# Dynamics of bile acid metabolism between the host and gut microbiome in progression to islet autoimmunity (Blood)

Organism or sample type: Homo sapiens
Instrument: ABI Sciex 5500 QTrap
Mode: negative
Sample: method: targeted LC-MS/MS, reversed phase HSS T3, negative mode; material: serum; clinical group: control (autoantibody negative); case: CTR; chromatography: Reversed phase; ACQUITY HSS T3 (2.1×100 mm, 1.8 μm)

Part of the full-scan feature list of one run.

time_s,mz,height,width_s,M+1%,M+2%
197,106.904,1.6e4,3,-,-
206,74.002,7.7e1,5,-,-
210,106.904,1.4e2,7,-,-
216,106.904,1.6e2,2,-,-
218,74.002,9.1e1,3,-,-
234,74.002,1.3e2,4,-,-
235,106.903,2.0e4,4,-,-
235,106.900,2.0e4,4,-,-
236,106.904,2.1e4,3,-,-
236,106.902,2.0e4,4,-,-
248,106.906,1.3e3,6,-,-
249,106.905,1.5e3,5,-,-
249,106.902,1.4e3,6,-,-
249,106.903,1.3e3,6,-,-
249,106.900,1.3e3,6,-,-
249,106.904,1.2e3,7,-,-
259,74.003,4.0e2,4,-,-
267,106.905,1.3e2,4,-,-
280,106.903,2.2e2,4,-,-
281,106.905,2.7e2,5,-,-
281,106.906,2.5e2,3,-,-
283,80.002,3.4e2,10,-,-
287,74.003,3.4e4,4,-,-
287,74.004,3.1e4,4,-,-
287,80.002,3.4e2,10,-,-
291,106.906,3.1e2,6,-,-
291,106.905,2.7e2,6,-,-
295,80.003,8.1e2,5,-,-
296,80.002,7.7e2,7,-,-
299,106.901,5.1e3,4,-,-
300,106.906,5.5e3,4,-,-
301,74.005,8.9e2,4,-,-
310,80.002,2.8e3,9,-,-
310,80.003,2.7e3,12,-,-
314,106.901,3.2e4,2,-,-
315,106.907,3.7e4,4,-,-
321,74.004,7.2e2,4,-,-
321,74.007,5.5e2,5,-,-
321,74.005,5.3e2,4,-,-
321,74.008,4.5e2,4,-,-
322,74.006,4.7e2,5,-,-
339,74.007,5.7e4,4,-,-
339,74.005,5.6e4,4,-,-
339,74.006,5.5e4,4,-,-
339,74.009,5.3e4,5,-,-
339,74.008,5.2e4,5,-,-
343,106.907,3.2e2,6,-,-
348,80.004,3.1e3,3,-,-
348,106.900,1.9e3,5,-,-
355,74.008,1.5e3,4,-,-
355,74.009,1.5e3,4,-,-
355,74.006,1.4e3,4,-,-
355,74.007,1.7e3,4,-,-
361,80.004,1.0e3,6,-,-
364,74.010,1.0e2,6,-,-
375,80.004,2.8e2,8,-,-
381,74.009,8.1e2,5,-,-
381,74.010,7.2e2,5,-,-
383,331.200,5.9e1,11,-,-
387,74.010,1.2e3,4,-,-
387,74.011,9.5e2,4,-,-
396,80.004,3.1e2,8,-,-
404,331.200,2.0e1,8,-,-
405,80.004,6.2e2,5,-,-
410,74.011,2.1e4,5,-,-
410,74.010,1.9e4,5,-,-
410,74.012,1.8e4,5,-,-
428,74.011,1.1e5,4,-,-
428,74.012,1.1e5,4,-,-
448,80.005,9.8e2,4,-,-
449,387.200,5.5e1,3,-,-
459,387.201,1.3e2,6,-,-
459,74.012,5.2e2,4,-,-
463,74.003,2.0e4,5,-,-
467,387.201,1.4e2,3,-,-
476,387.201,2.1e3,5,-,-
477,123.100,8.9e1,14,-,-
485,74.003,2.0e3,6,-,-
488,371.200,9.7e3,4,-,-
488,387.201,6.1e2,10,-,-
490,80.005,3.8e3,5,-,-
493,387.200,4.7e2,6,-,-
499,74.003,2.1e2,5,-,-
511,123.100,1.8e2,6,-,-
515,74.004,5.7e2,5,-,-
521,123.100,1.4e2,6,-,-
530,74.005,3.2e2,5,-,-
530,74.004,3.1e2,4,-,-
534,371.200,1.7e2,6,-,-
537,74.004,6.4e2,5,-,-
537,74.005,4.7e2,4,-,-
552,389.200,7.0e2,6,-,-
555,375.300,1.8e2,4,-,-
557,375.301,1.5e2,3,-,-
557,74.004,5.1e1,8,-,-
559,74.005,5.4e1,12,-,-
585,389.200,2.7e4,5,-,-
586,375.301,4.9e1,5,-,-
621,347.100,5.9e1,8,-,-
624,395.300,1.8e5,5,-,-
